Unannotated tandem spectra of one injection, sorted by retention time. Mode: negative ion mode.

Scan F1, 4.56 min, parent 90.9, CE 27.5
s [above 30% of base peak]: 90.9
w [below 10%]: 59.0; 71.0; 88.9

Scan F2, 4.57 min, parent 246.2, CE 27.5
s [above 30% of base peak]: 218.0
m [10-30%]: 133.0; 219.1
w [below 10%]: 147.1; 182.2; 201.9; 206.9

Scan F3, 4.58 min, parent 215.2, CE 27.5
s [above 30% of base peak]: 169.1
m [10-30%]: 113.0; 170.1; 197.1
w [below 10%]: 171.1; 179.1; 195.2; 215.2

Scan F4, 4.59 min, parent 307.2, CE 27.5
s [above 30% of base peak]: 289.2
w [below 10%]: 290.2

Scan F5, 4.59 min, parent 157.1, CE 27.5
s [above 30% of base peak]: 157.1
w [below 10%]: 113.1; 139.0

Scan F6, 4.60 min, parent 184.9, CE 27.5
s [above 30% of base peak]: 89.0; 97.0; 114.8; 141.1; 167.0; 185.1
m [10-30%]: 110.8; 123.0; 140.3; 152.9; 165.9
w [below 10%]: 124.9; 127.0; 157.2

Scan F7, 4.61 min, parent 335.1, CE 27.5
s [above 30% of base peak]: 294.9
m [10-30%]: 273.3; 275.2; 317.2
w [below 10%]: 187.1; 257.0; 290.3; 291.2; 295.9; 316.3

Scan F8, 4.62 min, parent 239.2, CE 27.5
s [above 30% of base peak]: 129.0; 221.1
w [below 10%]: 195.2; 222.2

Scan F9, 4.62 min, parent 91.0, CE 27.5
s [above 30% of base peak]: 90.9
w [below 10%]: 59.1; 71.0; 89.1

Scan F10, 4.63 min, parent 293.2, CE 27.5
s [above 30% of base peak]: 221.1; 236.0

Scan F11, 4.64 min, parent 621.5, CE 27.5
s [above 30% of base peak]: 535.4; 559.3; 603.5
m [10-30%]: 536.5; 560.4; 604.5

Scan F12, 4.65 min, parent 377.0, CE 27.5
s [above 30% of base peak]: 315.0
w [below 10%]: 358.9

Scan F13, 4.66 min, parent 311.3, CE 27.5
s [above 30% of base peak]: 249.2
m [10-30%]: 293.2
w [below 10%]: 250.2; 294.3

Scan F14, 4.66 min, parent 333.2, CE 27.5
s [above 30% of base peak]: 285.1; 287.2
m [10-30%]: 286.2; 288.2
w [below 10%]: 205.2; 217.1; 283.3; 315.2

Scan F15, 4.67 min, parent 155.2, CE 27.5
s [above 30% of base peak]: 155.2
w [below 10%]: 99.0; 110.1; 111.0; 111.9; 113.0; 125.0; 126.1; 127.0; 137.0; 141.0

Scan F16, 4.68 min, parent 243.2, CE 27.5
s [above 30% of base peak]: 125.0
m [10-30%]: 169.0

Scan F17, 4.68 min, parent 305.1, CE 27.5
s [above 30% of base peak]: 277.1
m [10-30%]: 278.1
w [below 10%]: 251.2; 261.1

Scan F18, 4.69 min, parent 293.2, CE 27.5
s [above 30% of base peak]: 193.1; 221.1; 236.1; 249.1

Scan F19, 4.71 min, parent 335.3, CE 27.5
s [above 30% of base peak]: 273.2; 317.2
m [10-30%]: 274.3; 291.2; 294.9; 318.3
w [below 10%]: 271.3; 292.3; 299.2

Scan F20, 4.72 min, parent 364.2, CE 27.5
s [above 30% of base peak]: 246.1; 320.2
m [10-30%]: 247.2; 290.2; 319.1; 321.3

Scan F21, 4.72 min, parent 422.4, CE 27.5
s [above 30% of base peak]: 123.9; 256.0; 316.1
m [10-30%]: 203.1; 232.2; 317.1; 378.1
w [below 10%]: 257.1; 377.1; 394.3; 403.2; 404.3; 405.2; 406.3

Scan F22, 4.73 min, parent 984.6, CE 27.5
s [above 30% of base peak]: 940.0; 954.0; 969.6
m [10-30%]: 672.5; 740.1; 851.3; 874.1; 922.1; 939.2; 951.7; 964.8
w [below 10%]: 786.3; 823.8; 984.6

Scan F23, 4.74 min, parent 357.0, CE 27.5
s [above 30% of base peak]: 295.0; 297.3; 312.3; 313.1; 314.3; 339.2
m [10-30%]: 311.6
w [below 10%]: 255.0; 280.7; 283.1; 298.9; 308.9; 338.4; 340.3

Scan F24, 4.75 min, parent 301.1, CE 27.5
s [above 30% of base peak]: 227.1

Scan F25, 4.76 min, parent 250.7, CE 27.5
s [above 30% of base peak]: 206.8
m [10-30%]: 188.9; 205.6; 235.1
w [below 10%]: 178.9; 193.1; 208.2; 233.0; 236.2

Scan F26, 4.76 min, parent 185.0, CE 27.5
s [above 30% of base peak]: 141.0; 167.0; 185.0
m [10-30%]: 89.0; 97.1; 123.1; 139.1
w [below 10%]: 68.9; 114.8; 140.0; 151.9; 163.9; 165.8; 167.9

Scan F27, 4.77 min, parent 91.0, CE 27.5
s [above 30% of base peak]: 91.0
w [below 10%]: 59.0; 70.9; 89.1

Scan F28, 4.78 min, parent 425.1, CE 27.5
s [above 30% of base peak]: 381.1
m [10-30%]: 382.2

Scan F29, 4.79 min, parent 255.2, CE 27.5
s [above 30% of base peak]: 211.1; 237.0; 238.2; 255.2
m [10-30%]: 110.8; 180.9; 192.3; 193.1; 207.1; 207.8; 210.3; 224.2; 227.1; 236.1

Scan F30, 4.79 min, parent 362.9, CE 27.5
s [above 30% of base peak]: 319.0

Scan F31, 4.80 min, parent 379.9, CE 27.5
s [above 30% of base peak]: 348.0

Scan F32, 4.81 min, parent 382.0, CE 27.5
s [above 30% of base peak]: 349.0; 349.9

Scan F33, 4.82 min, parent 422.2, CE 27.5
s [above 30% of base peak]: 316.1
m [10-30%]: 123.9; 232.1; 256.0; 317.2
w [below 10%]: 150.9; 203.0; 406.2

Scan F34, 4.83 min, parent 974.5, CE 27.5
s [above 30% of base peak]: 808.2; 825.5; 930.1; 959.1
m [10-30%]: 422.4; 596.4; 599.5; 783.3; 818.8; 849.1; 863.3; 868.1; 955.5; 963.8

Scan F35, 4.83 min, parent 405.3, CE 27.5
s [above 30% of base peak]: 225.2; 362.2; 387.3
m [10-30%]: 243.0; 285.4; 288.2; 332.2; 349.3; 360.4; 361.4; 374.2; 388.4
w [below 10%]: 366.5; 386.2

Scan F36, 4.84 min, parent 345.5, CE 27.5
s [above 30% of base peak]: 280.4; 281.4; 282.5; 325.5
m [10-30%]: 283.4; 324.5; 326.4
w [below 10%]: 271.3; 313.3

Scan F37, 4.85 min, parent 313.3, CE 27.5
s [above 30% of base peak]: 251.3; 295.2
m [10-30%]: 252.2
w [below 10%]: 296.2

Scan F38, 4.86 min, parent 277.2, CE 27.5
s [above 30% of base peak]: 205.1; 233.2
m [10-30%]: 234.2
w [below 10%]: 206.2; 221.1

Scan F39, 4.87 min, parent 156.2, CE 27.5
s [above 30% of base peak]: 156.4
w [below 10%]: 57.7; 97.1; 110.9; 112.0; 113.0; 125.0; 127.0; 127.9; 128.9; 137.2; 139.1; 141.0

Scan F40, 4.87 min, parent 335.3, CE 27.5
s [above 30% of base peak]: 287.2; 289.2
m [10-30%]: 288.2; 295.0; 317.2
w [below 10%]: 285.2; 290.2; 307.2; 315.5; 316.5

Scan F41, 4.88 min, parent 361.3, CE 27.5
s [above 30% of base peak]: 299.2; 343.2
m [10-30%]: 300.3; 317.3
w [below 10%]: 318.3; 344.2

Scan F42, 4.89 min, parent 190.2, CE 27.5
s [above 30% of base peak]: 190.2
w [below 10%]: 189.4

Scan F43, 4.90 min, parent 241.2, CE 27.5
s [above 30% of base peak]: 129.0; 223.1
w [below 10%]: 111.0; 195.2; 197.1; 221.2

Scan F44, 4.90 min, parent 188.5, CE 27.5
s [above 30% of base peak]: 169.2
m [10-30%]: 71.0; 125.0; 143.1
w [below 10%]: 87.0; 127.0; 170.0

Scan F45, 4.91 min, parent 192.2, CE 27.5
s [above 30% of base peak]: 192.2
w [below 10%]: 171.2

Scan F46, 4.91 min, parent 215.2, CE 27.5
s [above 30% of base peak]: 169.2; 197.1
w [below 10%]: 179.1; 195.2; 198.2

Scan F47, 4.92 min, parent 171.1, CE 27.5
s [above 30% of base peak]: 171.0
w [below 10%]: 127.1; 153.1

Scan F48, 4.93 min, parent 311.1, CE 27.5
s [above 30% of base peak]: 293.2
m [10-30%]: 211.2; 267.3
w [below 10%]: 171.1; 193.1; 294.2

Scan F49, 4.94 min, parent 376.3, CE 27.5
s [above 30% of base peak]: 301.2; 343.2; 357.1; 358.3; 359.3
m [10-30%]: 219.0; 294.3; 311.2; 331.1; 332.2; 344.2; 345.2; 360.3; 361.2

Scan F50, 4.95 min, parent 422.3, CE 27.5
s [above 30% of base peak]: 124.0; 316.0
m [10-30%]: 202.9; 231.9; 256.1; 317.2
w [below 10%]: 150.8; 257.1; 314.3; 377.2; 392.2

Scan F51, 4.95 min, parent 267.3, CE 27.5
s [above 30% of base peak]: 157.1; 179.1; 223.3; 249.2
m [10-30%]: 167.1; 180.2; 181.1; 222.2; 248.1
w [below 10%]: 169.1; 205.2; 224.2; 250.3; 267.2

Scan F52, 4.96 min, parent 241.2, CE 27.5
s [above 30% of base peak]: 127.0; 184.3; 223.1
m [10-30%]: 113.0; 129.0; 197.1; 224.0; 225.0
w [below 10%]: 87.9; 110.9; 141.1; 143.1; 167.2; 177.0

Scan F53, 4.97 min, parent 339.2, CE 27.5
s [above 30% of base peak]: 265.1; 277.3; 321.4
m [10-30%]: 278.3; 322.3
w [below 10%]: 183.0; 237.2; 295.3; 339.3

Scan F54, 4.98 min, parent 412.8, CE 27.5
s [above 30% of base peak]: 369.0

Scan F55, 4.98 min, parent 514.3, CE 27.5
s [above 30% of base peak]: 514.3
w [below 10%]: 351.2; 353.3; 354.4; 369.1; 370.3; 371.2; 372.3; 389.4; 412.2; 430.5; 496.2; 497.3; 512.4

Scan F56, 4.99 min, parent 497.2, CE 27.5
s [above 30% of base peak]: 417.2
m [10-30%]: 171.9; 173.0; 418.3
w [below 10%]: 479.3

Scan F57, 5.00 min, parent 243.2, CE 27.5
s [above 30% of base peak]: 197.1
m [10-30%]: 127.0; 198.2; 207.2; 223.2; 224.2; 225.1
w [below 10%]: 97.0; 99.0; 243.1

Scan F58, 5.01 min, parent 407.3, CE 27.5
s [above 30% of base peak]: 343.3; 345.3
m [10-30%]: 289.2; 327.3; 344.3; 346.3; 353.3; 371.3
w [below 10%]: 251.2; 325.3; 354.3; 389.3

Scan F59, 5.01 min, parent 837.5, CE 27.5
s [above 30% of base peak]: 407.3; 411.2; 429.2
m [10-30%]: 408.3; 409.3
w [below 10%]: 412.3; 430.3

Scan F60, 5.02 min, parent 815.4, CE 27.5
s [above 30% of base peak]: 407.3

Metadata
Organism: Rattus norvegicus
Mass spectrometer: Thermo Q Exactive Orbitrap
Study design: Study of cerebral metabolite pools in rat brain after acute cocaine injection and after withdrawal following repeated cocaine, compared with controls.
Material: brain tissue
Method: negative mode, reversed phase C18-PFP
Sample: chromatography: Reversed phase; ACE Excel 2 C18-PFP (100 x 2.1mm, 2um)
Data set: Cocaine administration and withdrawal
